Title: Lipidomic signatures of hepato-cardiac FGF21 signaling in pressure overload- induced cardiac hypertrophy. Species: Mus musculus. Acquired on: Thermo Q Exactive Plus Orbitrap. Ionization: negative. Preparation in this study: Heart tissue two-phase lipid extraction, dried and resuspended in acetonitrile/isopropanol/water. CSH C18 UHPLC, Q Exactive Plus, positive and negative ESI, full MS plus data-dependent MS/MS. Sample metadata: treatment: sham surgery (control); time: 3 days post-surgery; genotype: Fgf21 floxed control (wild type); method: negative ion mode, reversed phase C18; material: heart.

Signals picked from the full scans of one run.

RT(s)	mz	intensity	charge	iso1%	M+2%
712	185.0022	7.1e4	-	-	-
712	335.0141	7.0e4	-	-	-
712	287.9040	6.8e4	-	-	-
712	795.5755	6.6e4	-	-	-
713	307.0025	8.7e4	-	-	-
714	212.9973	9.9e4	-	-	-
714	455.0144	9.7e4	-	-	-
714	164.9957	7.3e4	-	-	-
715	340.8601	1.3e5	-	-	-
715	337.0299	1.1e5	-	-	-
715	152.9957	8.9e4	-	-	-
715	180.9724	8.2e4	-	-	-
716	240.9904	7.2e4	-	-	-
716	365.0248	8.5e4	-	-	-
717	187.9772	1.4e5	-	-	-
717	327.2337	7.5e4	-	-	-
717	541.0311	6.5e4	-	-	-
718	533.0425	7.9e4	-	-	-
718	565.0124	6.5e4	-	-	-
719	245.0041	9.2e4	-	-	-
719	230.9880	8.4e4	-	-	-
720	858.6697	9.1e4	-	-	-
720	1004.5914	6.5e4	-	-	-
722	349.0138	7.5e4	-	-	-
722	826.4711	3.3e5	1	64	18
722	419.0330	1.1e5	-	-	-
722	589.0319	7.2e4	-	-	-
722	171.0064	6.9e4	-	-	-
722	180.9907	6.7e4	-	-	-
723	230.9881	1.0e5	-	-	-
723	661.0319	7.5e4	-	-	-
723	248.9992	7.2e4	-	-	-
723	467.0143	7.2e4	-	-	-
723	794.5333	6.9e4	-	-	-
723	849.5990	6.9e4	-	-	-
723	874.4768	1.3e5	-	-	-
723	194.9234	7.1e4	-	-	-
723	901.4908	7.0e4	1	74	-
724	981.5384	2.7e5	-	-	-
724	253.0105	6.5e4	-	-	-
725	757.5590	1.1e5	-	-	-
725	241.0103	1.7e5	-	-	-
726	333.0188	1.0e5	-	-	-
726	152.9957	9.7e4	-	-	-
726	894.6249	8.0e4	-	-	-
726	433.0486	7.4e4	-	-	-
727	756.5560	2.0e5	-	-	-
727	836.6205	9.8e4	-	-	-
727	433.0121	9.4e4	-	-	-
727	427.0214	7.2e4	-	-	-
727	591.0283	7.0e4	-	-	-
727	449.0070	6.9e4	-	-	-
727	943.6222	6.6e4	-	-	-
727	597.0190	6.6e4	-	-	-
727	559.0217	6.5e4	-	-	-
728	772.5879	1.2e5	-	-	-
728	229.0090	1.0e5	-	-	-
728	978.5755	8.2e4	1	72	-
728	901.5993	8.1e4	-	-	-
728	822.5807	7.8e4	-	-	-
728	401.0424	7.1e4	-	-	-
729	769.6148	6.5e4	-	-	-
731	980.5398	1.7e5	-	-	-
731	982.5399	1.6e5	1	45	-
731	900.5962	1.2e5	-	-	-
731	305.0232	1.0e5	-	-	-
731	255.0262	7.2e4	-	-	-
731	197.0023	1.0e5	-	-	-
731	497.0247	8.7e4	-	-	-
731	937.4903	7.4e4	-	-	-
731	451.0029	7.1e4	-	-	-
731	244.9852	6.7e4	-	-	-
732	245.0042	1.1e5	-	-	-
732	230.9875	7.9e4	-	-	-
732	764.5611	7.4e4	-	-	-
732	363.0095	7.3e4	-	-	-
733	1234.7399	1.6e5	-	-	-
733	946.5860	1.5e5	1	60	-
733	200.9972	1.3e5	-	-	-
733	387.0269	1.2e5	-	-	-
733	772.5883	1.1e5	-	-	-
733	447.0278	1.0e5	-	-	-
733	234.9997	1.0e5	-	-	-
733	927.5069	7.0e4	-	-	-
734	202.9929	1.1e5	-	-	-
734	469.0297	1.1e5	-	-	-
734	385.0114	7.1e4	-	-	-
734	347.0139	6.9e4	-	-	-
734	679.5332	1.4e5	-	-	-
734	353.0047	8.7e4	-	-	-
735	222.8839	8.1e4	-	-	-
735	377.0250	6.5e4	-	-	-
735	511.0211	6.5e4	-	-	-
736	212.9974	1.2e5	-	-	-
736	1235.7424	6.9e4	-	-	-
737	600.5138	1.1e5	1	48	42
737	216.9924	7.4e4	-	-	-
738	722.5261	8.4e4	-	-	-
738	193.9258	3.1e5	-	-	-
738	1233.7365	2.1e5	-	-	-
